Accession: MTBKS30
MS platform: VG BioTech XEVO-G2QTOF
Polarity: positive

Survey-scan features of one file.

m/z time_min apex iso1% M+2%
441.298 8.20 1.3e2 - -
435.250 8.21 3.9e2 45 -
110.016 8.21 1.8e2 - -
283.175 8.21 1.8e2 - -
487.285 8.21 1.6e2 - -
279.236 8.21 1.5e2 - -
469.268 8.21 2.9e2 - -
224.165 8.21 2.9e2 - -
147.931 8.22 2.0e2 - -
251.202 8.22 1.7e2 - -
223.989 8.22 1.5e2 - -
283.178 8.22 1.5e2 - -
471.277 8.22 3.1e2 - -
525.240 8.22 2.8e2 - -
297.243 8.22 2.2e2 - -
469.283 8.23 2.4e2 - -
267.179 8.23 2.0e2 - -
149.931 8.23 1.5e2 - -
454.270 8.23 1.4e2 - -
525.255 8.23 2.3e2 - -
233.198 8.23 2.0e2 - -
269.185 8.23 1.8e2 - -
281.246 8.24 3.2e2 - -
269.192 8.24 3.5e2 - -
130.008 8.24 2.8e2 - -
215.178 8.24 2.0e2 - -
156.990 8.24 1.8e2 - -
223.985 8.24 1.7e2 - -
511.248 8.25 2.0e2 - -
471.294 8.25 1.5e2 - -
224.162 8.27 3.5e2 - -
91.504 8.27 2.7e2 - -
130.051 8.27 1.7e2 - -
511.235 8.27 1.7e2 - -
169.975 8.27 1.6e2 - -
171.099 8.28 1.4e2 - -
267.173 8.28 2.9e2 - -
94.044 8.28 1.8e2 - -
467.241 8.28 1.6e2 - -
449.223 8.28 1.5e2 - -
140.993 8.28 1.3e2 - -
111.521 8.29 3.8e2 - -
511.261 8.29 2.1e2 - -
139.988 8.29 4.0e2 - -
281.242 8.29 2.2e2 - -
455.272 8.29 1.9e2 - -
297.243 8.29 1.9e2 - -
285.183 8.29 1.8e2 - -
184.985 8.30 5.6e2 - -
483.237 8.30 3.3e2 - -
227.200 8.30 1.4e2 - -
251.202 8.30 1.4e2 - -
131.532 8.30 1.6e2 - -
437.275 8.30 1.2e2 - -
111.117 8.31 2.9e2 - -
110.018 8.31 2.3e2 - -
279.234 8.31 2.3e2 - -
169.086 8.32 2.6e2 - -
297.237 8.32 2.0e2 - -
199.170 8.32 2.2e2 - -
224.170 8.32 1.7e2 - -
419.267 8.32 2.0e2 - -
111.114 8.32 1.8e2 - -
121.063 8.33 1.4e2 - -
153.127 8.33 1.3e2 - -
437.265 8.33 1.9e2 - -
141.982 8.33 1.3e2 - -
149.931 8.34 1.8e2 - -
405.283 8.34 2.8e2 39 -
158.960 8.34 2.4e2 - -
297.241 8.35 2.2e2 - -
641.306 8.35 1.3e2 - -
158.982 8.35 1.4e2 - -
500.338 8.36 1.9e2 - -
90.505 8.36 3.2e2 - -
498.313 8.36 1.7e2 - -
443.318 8.36 1.5e2 - -
453.257 8.36 2.2e2 - -
358.168 8.36 1.7e2 - -
608.284 8.36 1.5e2 - -
354.275 8.37 3.2e2 - -
251.167 8.37 1.7e2 - -
419.255 8.37 1.5e2 - -
423.292 8.37 1.4e2 - -
367.649 8.37 3.9e2 - -
142.122 8.37 2.2e2 - -
281.243 8.37 1.9e2 - -
223.988 8.37 1.4e2 - -
694.385 8.38 1.8e2 - -
261.226 8.38 4.6e2 - -
497.311 8.38 4.0e2 - -
368.147 8.38 3.0e2 - -
184.981 8.38 2.5e2 - -
224.165 8.38 2.4e2 - -
449.227 8.38 1.8e2 - -
367.150 8.39 5.8e2 - -
90.504 8.39 3.6e2 - -
267.170 8.39 3.4e2 - -
102.034 8.39 1.3e2 - -
715.331 8.40 5.7e2 - -
